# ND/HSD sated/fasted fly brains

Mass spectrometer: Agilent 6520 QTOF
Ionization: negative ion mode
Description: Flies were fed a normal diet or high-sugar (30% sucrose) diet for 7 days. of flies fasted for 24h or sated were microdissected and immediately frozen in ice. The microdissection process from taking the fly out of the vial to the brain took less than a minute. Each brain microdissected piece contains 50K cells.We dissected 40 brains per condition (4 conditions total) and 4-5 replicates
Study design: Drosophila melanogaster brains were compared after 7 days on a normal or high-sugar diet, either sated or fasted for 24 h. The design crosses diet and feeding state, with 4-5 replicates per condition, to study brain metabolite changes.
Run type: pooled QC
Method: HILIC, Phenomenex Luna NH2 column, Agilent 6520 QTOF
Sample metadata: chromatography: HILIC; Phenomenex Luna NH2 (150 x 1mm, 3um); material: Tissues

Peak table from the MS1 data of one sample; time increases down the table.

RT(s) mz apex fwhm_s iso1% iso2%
1925 195.037 8.2e2 26 - -
1925 114.926 6.7e2 17 - -
1926 247.044 2.0e3 100 - -
1926 193.054 1.8e3 58 - -
1927 807.990 6.9e2 57 - -
1927 137.935 6.9e2 6 - -
1927 281.248 6.7e2 17 - -
1928 364.888 1.5e3 17 - -
1928 287.911 1.2e3 35 - -
1928 156.945 1.2e3 40 - -
1929 293.891 1.1e3 120 - -
1929 294.890 1.0e3 13 - -
1929 395.870 8.1e2 13 - -
1937 272.880 7.8e2 33 - -
1938 397.864 9.1e2 37 - -
1939 417.076 7.4e2 14 - -
1943 261.058 8.7e2 67 - -
1946 249.024 1.4e3 17 - -
1947 247.044 1.7e3 33 - -
1947 335.903 1.2e3 11 - -
1947 337.897 9.6e2 24 - -
1947 150.936 7.7e2 56 - -
1947 141.017 7.4e2 33 - -
1947 430.833 7.1e2 19 - -
1948 253.023 7.7e2 7 - -
1949 194.934 1.3e3 16 - -
1949 727.998 8.0e2 12 - -
1949 233.042 7.9e2 14 - -
1950 710.468 7.8e2 17 - -
1951 256.235 7.4e2 31 - -
1953 958.970 9.1e2 56 - -
1954 177.038 1.2e3 20 - -
1954 121.030 9.1e2 89 - -
1955 370.865 1.5e3 9 - -
1955 121.028 9.1e2 20 - -
1955 338.895 9.0e2 17 - -
1955 227.202 8.8e2 37 - -
1955 724.490 8.0e2 10 - -
1956 312.902 9.1e2 56 - -
1956 261.056 7.2e2 8 - -
1957 270.882 1.7e3 76 - -
1957 196.905 9.1e2 29 - -
1957 325.022 7.6e2 20 - -
1959 398.863 8.2e2 20 - -
1960 345.011 7.0e2 12 - -
1962 281.248 7.8e2 30 - -
1963 312.987 7.6e2 16 - -
1966 430.828 7.2e2 16 - -
1967 194.937 9.6e2 8 - -
1968 212.916 7.2e2 20 - -
1968 139.006 6.7e2 21 - -
1969 1030.013 1.3e3 328 - -
1970 209.933 1.0e3 8 - -
1970 710.474 1.0e3 34 - -
1971 186.972 1.2e3 34 - -
1972 192.904 1.2e3 61 - -
1972 395.869 8.0e2 44 - -
1972 199.170 7.9e2 36 - -
1973 249.026 1.5e3 7 - -
1973 287.912 1.1e3 68 - -
1973 271.082 7.2e2 21 - -
1974 171.138 1.6e3 130 - -
1974 143.107 1.4e3 72 - -
1974 116.962 1.3e3 93 - -
1974 233.046 1.2e3 50 - -
1974 412.823 1.1e3 92 - -
1974 263.043 7.7e2 7 - -
1974 312.982 6.8e2 9 - -
1975 208.071 2.1e3 103 - -
1975 958.972 9.5e2 37 - -
1975 227.204 8.0e2 8 - -
1976 152.931 7.1e2 66 - -
1977 325.013 6.6e2 7 - -
1978 338.896 8.5e2 16 - -
1979 196.904 7.7e2 26 - -
1979 275.107 7.2e2 39 - -
1980 253.022 9.6e2 11 - -
1981 173.077 6.6e2 128 - -
1984 534.808 9.0e2 44 43 -
1985 253.020 1.4e3 68 - -
1985 435.083 1.2e3 33 - -
1985 969.001 9.7e2 107 - -
1985 211.065 6.7e2 15 - -
1987 129.091 7.3e2 14 - -
1988 208.071 2.0e3 67 - -
1988 249.025 1.6e3 11 - -
1988 194.935 1.4e3 34 - -
1988 120.038 1.1e3 44 - -
1989 155.947 1.8e3 157 - -
1990 192.903 1.3e3 62 - -
1990 345.010 6.8e2 25 - -
1991 414.872 6.9e2 14 - -
1992 156.946 1.3e3 164 - -
1992 274.880 1.1e3 74 - -
1992 150.939 8.3e2 13 - -
1992 212.075 7.9e2 41 - -
1993 1017.982 7.1e2 73 - -
1994 710.473 8.2e2 50 86 -
1995 256.237 9.2e2 19 - -
1995 261.061 8.1e2 21 - -
1995 419.010 8.1e2 40 - -
1997 397.863 9.0e2 46 - -
1997 196.905 8.7e2 40 - -
1998 171.100 9.1e2 9 - -
1998 338.894 7.1e2 18 - -
1998 312.985 6.9e2 26 - -
2001 186.974 1.3e3 55 - -
2001 337.899 9.6e2 35 - -
2001 605.995 8.4e2 45 - -
2001 281.251 6.8e2 8 - -
2003 430.832 7.5e2 32 - -
2004 908.054 6.6e2 15 - -
2005 287.914 1.0e3 9 - -
2005 337.898 8.6e2 24 - -
2005 412.827 7.7e2 11 - -
2006 534.806 8.7e2 39 - -
2006 272.880 7.1e2 19 - -
2008 271.083 6.8e2 12 - -
2009 294.887 8.2e2 9 - -
2009 1042.034 7.9e2 15 - -
2009 152.931 7.3e2 18 - -
2010 335.901 1.2e3 76 - -
2010 129.057 8.2e2 7 - -
2010 263.046 6.8e2 13 - -
2011 150.936 7.5e2 32 - -
2013 141.016 7.0e2 15 - -
2016 706.992 7.6e2 15 - -
2017 129.055 1.1e3 29 - -
2017 212.914 9.0e2 7 - -
2017 114.926 8.1e2 52 - -
2019 285.102 2.2e3 12 - -
2019 710.972 7.3e2 40 - -
2019 275.108 6.9e2 8 - -
2020 691.976 1.4e3 188 - -
2020 115.076 1.0e3 82 - -
2020 1042.042 9.1e2 34 - -
2020 325.021 8.1e2 15 - -
2020 138.936 7.3e2 28 - -
2020 414.873 7.0e2 8 - -
2021 1031.978 9.7e2 125 - -
2021 605.995 7.1e2 13 - -
2022 247.046 1.9e3 25 - -
2024 214.913 1.2e3 69 - -
2024 366.887 8.2e2 21 - -
2027 366.884 7.8e2 14 - -
2029 253.019 1.0e3 9 - -
2030 270.882 1.7e3 31 - -
2031 186.974 1.4e3 33 - -
2032 171.102 9.5e2 34 - -
2032 337.898 8.6e2 39 - -
2033 285.046 1.8e3 268 - -
2033 294.890 9.7e2 70 - -
2033 214.916 8.6e2 7 - -
2033 150.934 7.9e2 8 - -
2034 419.011 9.0e2 39 - -
2034 141.017 8.6e2 17 - -
2034 195.035 7.2e2 27 - -
2034 275.106 6.6e2 26 - -
2035 253.021 1.1e3 7 - -
2035 312.984 7.4e2 7 - -
2035 414.869 6.7e2 42 - -
2036 490.798 6.9e2 53 - -
2037 969.002 1.0e3 15 - -
2037 827.986 6.9e2 28 - -
2039 352.857 1.5e3 92 22 -
2040 294.892 8.7e2 14 - -
2041 338.895 7.2e2 29 - -
2042 150.935 7.8e2 5 - -
2043 412.825 6.9e2 24 - -
2045 199.170 8.9e2 81 - -
2045 605.998 6.6e2 39 - -
2046 253.020 1.0e3 23 - -
2046 366.886 8.5e2 41 - -
2047 417.075 8.7e2 7 - -
2049 150.933 7.2e2 11 - -
2050 138.940 6.9e2 17 - -
2051 419.008 8.9e2 14 - -
2051 281.248 7.7e2 59 - -
2052 249.025 1.8e3 13 - -
2052 194.905 1.6e3 175 - -
2052 691.975 1.4e3 123 - -
2053 194.936 1.3e3 57 - -
2054 723.486 7.4e2 14 68 -
2055 177.041 1.4e3 185 - -
2057 370.868 1.5e3 114 - -
2057 275.104 7.4e2 14 - -
2058 419.011 7.6e2 10 - -
2060 196.904 9.5e2 29 - -
2060 274.881 9.0e2 51 - -
2061 312.902 8.8e2 84 - -
2061 212.915 6.7e2 9 - -
2061 312.985 6.7e2 44 - -
2065 723.480 9.3e2 68 - -
2065 335.902 8.3e2 37 - -
2066 412.823 7.0e2 18 - -
2066 195.033 6.6e2 9 - -
2067 354.854 7.2e2 37 - -
2067 272.881 6.6e2 54 - -
2068 289.909 7.5e2 16 - -
2068 1017.984 6.9e2 90 - -
2069 287.911 1.2e3 73 - -
2069 233.045 1.2e3 112 - -
2070 270.881 1.4e3 59 - -
2070 171.138 1.3e3 45 - -
2071 214.912 9.5e2 36 - -
2071 339.034 6.6e2 92 - -
2072 171.102 1.2e3 69 - -
2072 196.903 1.0e3 33 - -
2072 435.080 8.9e2 16 - -
2072 271.082 6.8e2 23 - -
2073 710.470 7.7e2 27 - -
2074 209.068 1.1e3 48 - -
2074 171.104 9.9e2 21 - -
2074 294.889 8.2e2 41 - -
2075 110.975 7.8e2 32 - -
2076 227.201 9.0e2 92 - -
2077 256.235 1.0e3 20 - -
2077 235.181 1.0e3 66 - -
2077 141.016 8.3e2 54 - -
2077 271.086 7.6e2 36 - -
2078 430.832 6.6e2 14 - -
2079 253.019 1.3e3 68 - -
2079 138.938 6.8e2 11 - -
2080 275.106 7.5e2 37 - -
2081 116.962 1.1e3 62 - -
2083 337.897 8.4e2 43 - -
2083 195.037 6.9e2 13 - -
2084 261.057 9.9e2 66 - -
2084 435.085 9.0e2 33 - -
2084 152.931 6.9e2 62 - -
2085 194.905 1.5e3 22 - -
2085 194.934 1.3e3 19 - -
2085 112.985 8.8e2 48 - -
2086 192.902 1.0e3 10 - -
2086 366.886 8.2e2 86 - -
2086 325.021 8.1e2 26 - -
2087 208.071 1.9e3 57 - -
2088 214.915 8.3e2 7 - -
2088 419.010 6.7e2 30 - -
2089 120.038 1.2e3 83 - -
2089 115.076 9.7e2 56 - -
2090 281.248 9.9e2 23 - -
2090 412.824 7.6e2 64 - -
2092 129.089 7.3e2 34 - -
2093 1042.041 8.4e2 60 - -
2093 137.936 6.8e2 11 - -
2095 194.937 1.1e3 39 - -
2097 258.920 1.4e3 62 - -
2099 263.050 6.9e2 11 - -
2100 287.913 1.1e3 18 - -
2101 212.075 6.7e2 12 - -
2104 807.990 7.8e2 105 - -
2104 274.880 7.4e2 14 - -
2106 171.136 1.3e3 12 - -
2107 212.912 8.4e2 13 - -
2108 199.170 7.6e2 92 - -
2108 139.006 6.9e2 85 - -
2110 337.900 7.9e2 11 - -
2111 256.233 7.5e2 13 - -
2113 263.045 7.7e2 36 - -
2113 94.980 7.1e2 14 - -
2114 233.044 1.2e3 33 - -
2115 396.864 1.2e3 36 - -
2115 287.912 9.5e2 18 - -
2115 272.884 8.7e2 20 - -
2115 212.072 6.8e2 16 - -
2116 270.881 1.3e3 44 - -
2116 152.931 6.8e2 34 - -
2117 208.071 2.1e3 88 - -
2117 325.019 8.7e2 33 - -
2117 112.984 8.6e2 31 - -
2118 311.902 6.9e2 39 - -
2119 274.879 8.7e2 18 - -
2119 139.007 8.0e2 16 - -
2120 214.912 9.3e2 43 - -
2120 209.935 7.4e2 31 - -
2121 192.903 1.2e3 62 - -
2121 171.134 1.1e3 4 - -
2121 235.179 8.3e2 10 - -
2121 209.065 7.3e2 6 - -
2121 335.897 7.1e2 11 - -
2122 275.105 8.4e2 29 - -
2123 138.940 7.5e2 12 - -
2125 129.092 7.2e2 13 - -
2126 247.045 2.0e3 9 - -
2127 233.043 9.4e2 15 - -
2127 293.891 8.2e2 51 - -
2128 120.039 1.1e3 14 - -
2128 706.997 7.7e2 12 - -
2129 419.007 7.1e2 15 - -
2131 417.070 7.1e2 12 - -
2133 249.030 1.3e3 10 - -
2133 435.082 1.3e3 17 34 -
2133 253.017 7.8e2 13 - -
2134 194.935 9.3e2 9 - -
2139 261.061 6.8e2 7 - -
2140 192.904 8.6e2 26 - -
2143 233.043 9.3e2 8 - -
2144 227.202 8.3e2 16 - -
2145 171.139 1.1e3 20 - -
2145 293.889 7.2e2 16 - -
2147 212.911 7.1e2 12 - -
2148 723.479 7.2e2 22 - -
2149 192.902 1.1e3 64 - -
2150 156.944 1.1e3 27 - -
2150 396.863 1.1e3 17 - -
2150 294.890 8.5e2 63 - -
2150 196.901 7.1e2 5 - -
2150 241.216 6.6e2 31 - -
2152 143.106 1.2e3 13 - -
2152 968.996 7.3e2 41 - -
2154 285.048 1.2e3 13 - -
2154 287.912 1.1e3 42 - -
2154 253.020 9.0e2 22 - -
2154 1017.982 7.5e2 71 - -
2154 209.933 6.9e2 20 - -
2155 150.935 7.4e2 14 - -
2155 1042.053 7.0e2 15 - -
2158 249.030 1.6e3 27 - -
2158 281.246 7.4e2 15 - -
2158 141.016 6.6e2 14 - -
2159 312.900 7.2e2 8 - -
2160 249.026 1.6e3 16 - -
2160 112.985 6.9e2 19 - -
2160 419.010 6.8e2 35 - -
2161 261.057 9.3e2 26 - -
2161 171.103 8.3e2 39 - -
2163 325.016 7.3e2 14 - -
2165 396.864 1.3e3 51 - -
2166 156.946 1.0e3 27 - -
2166 194.907 8.2e2 7 - -
2167 807.992 7.4e2 36 - -
2170 247.045 2.0e3 21 - -
2171 233.044 1.1e3 35 - -
2171 121.030 8.6e2 24 - -
2172 293.891 7.0e2 22 - -
2173 141.017 9.7e2 10 - -
2174 270.882 1.4e3 24 - -
2175 249.023 1.7e3 12 - -
2175 112.986 7.4e2 19 - -
2175 354.854 6.7e2 25 - -
2176 193.053 1.5e3 33 - -
2176 194.937 8.5e2 13 - -
2177 261.059 8.7e2 16 - -
2178 325.020 9.9e2 34 - -
2180 1031.980 8.7e2 30 - -
2181 396.868 8.4e2 8 - -
2184 249.030 1.3e3 8 - -
2184 474.845 7.8e2 9 - -
2184 186.974 7.1e2 8 - -
2185 366.887 7.4e2 45 - -
2186 807.995 7.9e2 12 - -
2187 129.058 6.8e2 29 - -
2189 270.881 1.1e3 8 - -
2189 335.903 6.7e2 30 - -
2190 723.478 6.8e2 37 - -
2195 156.946 9.7e2 18 - -
2197 261.060 7.5e2 14 - -
2202 209.932 7.6e2 14 - -
2203 209.071 9.2e2 9 - -
2204 233.046 8.9e2 7 - -
2206 171.137 1.3e3 57 - -
2213 209.068 9.7e2 38 - -
2214 249.029 1.5e3 7 - -
